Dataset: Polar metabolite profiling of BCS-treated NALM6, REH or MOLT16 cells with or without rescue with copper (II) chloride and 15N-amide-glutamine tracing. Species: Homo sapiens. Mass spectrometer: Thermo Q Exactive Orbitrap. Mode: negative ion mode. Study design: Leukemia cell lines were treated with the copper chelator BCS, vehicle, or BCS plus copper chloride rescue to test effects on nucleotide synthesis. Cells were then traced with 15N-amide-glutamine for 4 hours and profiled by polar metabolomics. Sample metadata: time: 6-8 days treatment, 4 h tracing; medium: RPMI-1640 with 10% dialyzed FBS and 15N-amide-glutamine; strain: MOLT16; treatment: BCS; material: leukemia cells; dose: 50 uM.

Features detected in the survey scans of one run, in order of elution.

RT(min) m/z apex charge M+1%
12.62 287.053 1.5e5 - -
12.64 359.027 2.5e5 - -
12.64 286.069 1.1e6 1 10
12.64 99.009 4.8e5 - -
12.64 202.037 1.7e5 - -
12.67 140.037 3.0e5 - -
12.67 153.947 2.6e5 - -
12.67 164.019 2.0e5 - -
12.67 458.904 2.0e5 - -
12.67 335.027 1.9e5 1 25
12.67 291.037 1.7e5 - -
12.67 351.058 1.7e5 - -
12.67 460.901 1.6e5 - -
12.69 491.081 2.4e5 1 28
12.69 199.992 1.8e6 - -
12.69 198.061 1.1e6 1 8
12.69 151.995 9.4e5 - -
12.69 135.988 8.0e5 - -
12.69 197.975 7.6e5 - -
12.69 173.011 7.2e5 - -
12.69 319.031 6.8e5 - -
12.69 153.992 5.2e5 - -
12.69 326.061 4.4e5 - -
12.69 197.972 3.3e5 - -
12.69 330.048 2.6e5 - -
12.69 125.008 2.4e5 - -
12.69 154.995 1.9e5 - -
12.69 352.053 1.8e5 - -
12.69 126.988 1.6e5 - -
12.69 303.037 1.6e5 - -
12.69 452.106 1.5e5 - -
12.72 197.978 1.9e6 - -
12.72 198.988 1.2e6 - -
12.72 124.996 9.9e5 - -
12.72 136.996 8.7e5 - -
12.72 138.988 7.8e5 - -
12.72 107.993 5.8e5 - -
12.72 87.009 5.5e5 - -
12.72 198.000 4.6e5 - -
12.72 121.031 4.4e5 - -
12.72 390.069 3.5e5 1 19
12.72 259.962 2.5e5 - -
12.72 233.156 2.3e5 - -
12.72 115.042 2.0e5 - -
12.72 129.058 1.5e5 - -
12.74 108.005 1.4e6 - -
12.74 169.993 7.9e5 - -
12.74 418.964 6.9e5 1 13
12.74 98.490 6.5e5 - -
12.74 154.005 5.1e5 - -
12.74 139.995 3.6e5 - -
12.74 122.027 1.8e5 - -
12.74 124.988 1.8e5 - -
12.74 213.080 1.6e5 - -
12.77 197.995 1.3e6 - -
12.77 461.059 1.1e6 1 20
12.77 219.969 1.0e6 - -
12.77 168.985 8.5e5 - -
12.77 339.058 3.7e5 1 14
12.77 123.988 2.2e5 - -
12.77 153.990 1.9e5 - -
12.77 131.000 1.8e5 - -
12.77 320.035 1.7e5 - -
12.77 331.032 1.5e5 - -
12.79 151.995 8.7e5 - -
12.79 154.998 4.9e5 - -
12.79 154.004 3.8e5 - -
12.79 236.999 3.0e5 - -
12.79 123.996 2.5e5 - -
12.79 287.042 2.3e5 - -
12.79 201.983 1.9e5 - -
12.79 440.946 1.6e5 - -
12.79 267.073 1.5e5 - -
12.82 349.042 3.3e5 1 13
12.82 251.042 2.4e5 - -
12.82 259.047 1.7e5 - -
12.82 508.107 1.7e5 1 33
12.82 233.031 1.6e5 - -
12.84 378.049 2.7e5 - -
12.87 337.960 2.7e5 1 6
12.87 226.019 1.7e5 - -
12.89 197.916 3.4e5 - -
12.89 199.172 2.1e5 - -
12.89 112.990 1.6e5 - -
12.94 375.069 2.5e5 - -
12.94 172.027 4.3e5 - -
12.94 75.009 4.1e5 - -
12.94 134.995 2.6e5 - -
12.97 427.055 2.7e5 - -
12.99 178.959 1.8e5 - -
13.02 116.001 1.8e5 - -
13.05 256.956 1.1e6 1 7
13.05 138.967 5.1e5 - -
13.07 87.009 6.2e5 - -
13.10 337.042 9.2e5 1 12
13.17 521.985 1.3e6 1 16
13.17 543.954 1.1e6 1 31
13.17 117.021 4.3e5 - -
13.17 579.029 2.7e5 1 19
13.20 271.474 6.3e5 - -
13.22 141.021 5.6e5 1 8
13.27 312.037 7.7e5 1 13
13.30 345.059 1.0e6 - -
13.30 135.032 9.7e5 - -
13.30 219.016 6.2e5 1 10
13.32 289.021 1.7e5 1 16
13.37 349.042 6.3e5 1 14
13.37 518.092 6.2e5 1 23
13.40 231.016 2.5e5 - -
13.40 159.031 2.1e5 - -
13.45 245.031 2.4e5 - -
13.48 135.032 1.0e6 - -
13.50 143.000 1.9e5 - -
13.53 346.043 2.2e5 1 19
13.55 259.010 2.5e5 1 12
13.57 313.005 3.4e5 1 9
13.58 199.009 2.5e5 1 21
13.58 215.998 1.9e5 - -
13.58 187.967 1.5e5 - -
13.60 337.042 7.6e5 1 13
13.61 229.960 3.4e5 - -
13.68 117.021 5.3e5 - -
13.68 292.979 2.1e5 - -
13.68 370.956 1.7e5 1 16
13.73 343.043 1.9e5 1 14
13.81 319.032 4.9e5 1 13
13.86 345.059 9.1e5 1 13
13.86 373.042 1.9e5 1 16
13.91 302.053 4.5e5 1 14
13.93 320.063 8.9e5 - -
13.94 342.045 1.7e5 - -
13.99 229.977 2.8e5 - -
13.99 424.055 2.1e5 - -
13.99 435.079 1.9e5 1 20
13.99 273.063 1.6e5 1 13
14.01 335.063 3.7e5 - -
14.04 145.100 2.0e5 - -
14.09 153.114 2.1e5 - -
14.47 347.027 1.2e6 1 14
14.50 147.032 7.2e5 - -
14.52 135.032 1.0e6 - -
14.57 128.001 4.6e5 - -
14.59 369.199 4.4e5 - -
14.62 195.088 8.9e5 - -
14.62 178.061 4.4e5 1 9
14.62 235.080 3.1e5 1 10
14.64 379.207 1.8e5 - -
14.65 131.084 1.9e6 1 5
14.65 183.114 1.5e6 - -
14.65 138.095 3.3e5 - -
14.65 242.177 2.6e5 - -
14.65 156.079 1.6e5 - -
14.67 205.096 2.0e5 - -
14.67 301.051 1.6e5 - -
14.80 194.907 3.7e5 - -
14.80 116.930 3.7e5 - -
14.92 254.983 3.4e5 - -
15.13 214.001 5.9e5 - -
15.23 170.011 2.2e5 - -
15.33 258.922 3.1e5 - -
15.41 141.021 1.7e5 - -
15.43 384.004 1.7e5 - -
15.44 154.949 5.9e5 - -
15.44 89.025 4.8e5 - -
15.49 135.032 8.2e5 - -
15.51 298.914 1.9e5 - -
15.54 320.897 1.7e5 - -
15.57 166.056 2.1e5 - -
15.59 198.956 1.7e5 - -
15.72 213.983 9.3e5 - -
15.72 135.032 7.2e5 - -
15.72 89.025 4.9e5 - -
16.08 335.009 2.0e5 1 14
16.08 141.003 1.7e5 - -
16.34 115.078 1.8e5 - -
16.52 363.978 2.8e5 - -
16.62 172.959 1.3e6 - -
16.70 232.926 2.8e5 - -
16.75 381.989 1.7e5 1 16
17.19 406.904 2.7e5 - -
17.62 328.926 4.1e5 - -
17.70 250.949 3.0e5 - -
17.83 94.993 3.5e5 - -
17.88 91.022 3.1e5 - -
17.90 314.887 2.3e5 - -
18.47 180.960 2.6e5 1 13
18.47 154.962 1.9e5 - -
18.50 254.920 2.0e5 - -
18.50 172.972 1.9e5 - -
18.55 365.994 2.0e5 1 16
18.58 135.032 7.7e5 - -
18.58 204.914 2.0e5 - -
18.60 94.993 4.4e5 - -
18.66 246.931 2.4e5 1 12
18.68 244.907 2.2e5 - -
18.70 310.879 2.0e5 - -
18.71 350.871 1.6e5 - -
18.76 127.006 2.8e5 - -
18.76 336.890 1.6e5 - -
18.78 135.032 7.9e5 - -
18.86 873.713 2.2e5 - -
18.88 163.015 1.7e5 - -
18.88 732.427 1.6e5 - -
18.88 896.038 1.5e5 - -
18.91 99.009 3.3e5 - -
18.91 895.703 2.7e5 - -
18.91 229.026 1.7e5 - -
18.93 122.964 2.9e5 - -
18.93 838.392 2.7e5 - -
18.93 860.715 2.4e5 - -
18.93 91.639 2.2e5 - -
18.93 874.047 1.7e5 - -
18.95 162.906 4.1e5 - -
18.95 845.225 3.1e5 - -
18.95 228.839 3.1e5 - -
18.95 825.061 2.4e5 - -
18.95 200.959 2.2e5 - -
18.95 909.035 2.1e5 - -
18.95 866.718 1.8e5 - -
18.95 334.731 1.6e5 - -
18.98 163.017 4.7e5 - -
18.98 123.005 2.3e5 - -
18.98 189.009 1.9e5 - -
19.00 286.891 6.3e5 - -
19.00 124.003 4.4e5 - -
19.00 372.894 3.0e5 - -
19.00 79.865 2.0e5 - -
19.00 697.106 1.9e5 - -
19.03 228.944 1.0e6 - -
19.03 162.906 5.4e5 - -
19.03 91.639 4.4e5 - -
19.03 122.965 3.7e5 - -
19.03 188.932 3.4e5 - -
19.03 168.963 3.3e5 - -
19.03 188.949 3.3e5 - -
19.03 454.352 3.2e5 - -
19.03 182.924 2.8e5 - -
19.03 185.113 2.8e5 - -
19.03 248.896 2.7e5 - -
19.03 334.738 2.6e5 - -
19.03 683.775 2.5e5 3 82
19.03 838.726 2.3e5 - -
19.03 400.660 2.2e5 - -
19.03 354.893 2.1e5 - -
19.03 244.964 1.8e5 - -
19.03 384.876 1.8e5 - -
19.03 419.868 1.6e5 - -
19.03 661.450 1.6e5 - -
19.05 228.942 8.7e5 - -
19.05 654.789 7.7e5 - -
19.05 944.022 5.2e5 - -
19.05 648.119 2.6e5 - -
19.05 122.933 2.2e5 - -
19.05 449.862 2.2e5 - -
19.05 402.373 2.1e5 - -
19.05 655.291 1.7e5 - -
19.07 294.921 6.3e5 - -
19.08 844.723 2.3e6 - -
19.08 453.851 2.2e6 - -
19.08 336.901 1.9e6 - -
19.08 441.865 1.8e6 - -
19.08 507.837 1.4e6 1 43
19.08 442.866 1.1e6 - -
19.08 666.282 1.0e6 1 11
19.08 246.899 7.2e5 - -
19.08 362.892 6.4e5 - -
19.08 548.831 5.0e5 - -
19.08 772.747 4.6e5 - -
19.08 803.070 4.4e5 - -
19.08 719.096 3.8e5 - -
19.08 243.980 3.7e5 - -
19.08 103.414 3.1e5 - -
19.08 354.860 3.1e5 - -
19.08 951.189 3.1e5 - -
19.08 288.888 2.8e5 - -
19.08 225.969 2.4e5 - -
19.08 100.041 1.8e5 - -
19.08 70.313 1.8e5 - -
19.08 140.935 1.6e5 - -
19.09 400.890 4.6e5 - -
19.09 294.918 3.7e5 - -
19.10 652.790 2.2e6 1 13
19.10 204.972 2.2e6 - -
19.10 203.988 2.1e6 - -
19.10 309.952 2.0e6 - -
19.10 272.922 2.0e6 - -
19.10 877.709 1.7e6 1 17
19.10 310.936 1.7e6 - -
19.10 82.975 1.6e6 - -
19.10 908.708 1.6e6 - -
19.10 897.705 1.5e6 - -
19.10 480.854 1.2e6 - -
19.10 613.299 1.1e6 1 11
19.10 864.719 1.0e6 - -
19.10 295.406 9.2e5 - -
19.10 171.962 8.9e5 - -
19.10 719.264 8.6e5 - -
19.10 190.956 8.5e5 - -
19.10 633.296 7.4e5 1 21
19.10 296.919 6.6e5 - -
19.10 375.924 5.8e5 - -
19.10 560.818 5.8e5 - -
19.10 343.897 5.1e5 - -
19.10 866.718 3.5e5 - -
19.10 931.192 3.3e5 - -
19.10 79.865 3.2e5 - -
19.10 335.398 3.0e5 - -
19.10 116.964 2.8e5 - -
19.10 481.888 2.7e5 - -
19.10 692.783 2.7e5 - -
19.10 76.200 2.0e5 - -
19.10 88.004 2.0e5 - -
19.10 394.852 1.7e5 - -
19.10 383.890 1.7e5 - -
19.12 230.937 2.1e6 - -
19.12 767.414 9.0e5 - -
19.12 895.369 8.3e5 - -
19.12 739.260 8.2e5 2 68
19.12 732.093 8.0e5 - -
19.12 180.928 7.6e5 - -
19.12 134.975 6.3e5 - -
19.12 580.314 5.7e5 2 59
19.12 124.003 5.5e5 - -
19.12 352.863 5.4e5 - -
19.12 124.973 5.1e5 - -
19.12 468.856 4.1e5 - -
19.12 82.973 3.4e5 - -
19.12 401.082 3.0e5 - -
19.12 527.332 2.8e5 2 79
19.12 375.870 2.5e5 - -
19.12 73.978 2.4e5 - -
19.12 454.854 2.4e5 - -
19.12 641.778 2.3e5 - -
19.12 182.990 2.1e5 - -
19.12 438.866 1.8e5 - -
19.12 83.726 1.6e5 - -
19.14 560.317 7.1e5 - -
19.14 696.772 5.5e5 - -
19.14 588.837 2.4e5 - -
19.14 478.858 2.1e5 - -
19.15 802.738 1.3e6 - -
19.15 484.852 1.2e6 - -
19.15 758.755 1.1e6 - -
19.15 754.083 1.0e6 - -
19.15 838.057 1.0e6 - -
19.15 983.673 1.0e6 - -
19.15 873.379 8.5e5 - -
19.15 772.246 7.0e5 - -
19.15 164.979 6.1e5 - -
19.15 633.797 5.2e5 - -
19.15 845.224 5.1e5 - -
19.15 732.428 4.4e5 - -
19.15 165.975 3.4e5 - -
19.15 356.905 2.4e5 - -
19.15 567.832 1.9e5 - -
19.15 590.817 1.9e5 - -
19.15 182.924 1.8e5 - -
19.15 100.219 1.8e5 - -
19.15 102.991 1.8e5 - -
19.15 601.807 1.6e5 - -
19.15 161.953 1.6e5 - -
19.17 416.900 1.2e6 - -
19.17 277.925 9.7e5 - -
19.17 270.943 2.0e6 1 6
19.17 348.889 1.6e6 - -
19.17 376.907 1.5e6 1 12
19.17 860.048 1.2e6 - -
19.17 789.405 1.1e6 - -
19.17 950.687 1.1e6 - -
19.17 162.955 1.1e6 - -
19.17 686.278 9.5e5 2 63
19.17 256.928 9.0e5 - -
19.17 482.872 8.7e5 - -
19.17 970.683 7.3e5 - -
19.17 792.242 5.4e5 - -
19.17 163.996 5.0e5 - -
19.17 237.933 4.3e5 - -
19.17 825.061 4.0e5 - -
19.17 522.864 3.4e5 - -
19.17 378.887 3.2e5 - -
19.17 620.814 3.0e5 - -
19.17 150.964 2.6e5 - -
19.17 100.002 2.6e5 - -
19.17 440.893 2.4e5 - -
19.17 408.884 2.3e5 - -
19.17 400.833 2.1e5 - -
19.17 220.920 1.9e5 - -
19.17 489.854 1.9e5 - -
19.17 73.978 1.8e5 - -
19.17 417.862 1.8e5 - -
19.17 76.200 1.7e5 - -
19.19 400.650 2.0e5 - -
19.19 334.730 1.9e5 - -
19.20 526.830 1.8e6 - -
19.20 162.956 8.0e5 - -
19.20 134.975 7.2e5 - -
19.20 719.765 6.9e5 - -
19.20 156.956 6.6e5 - -
19.20 825.228 6.2e5 - -
19.20 392.856 4.9e5 - -
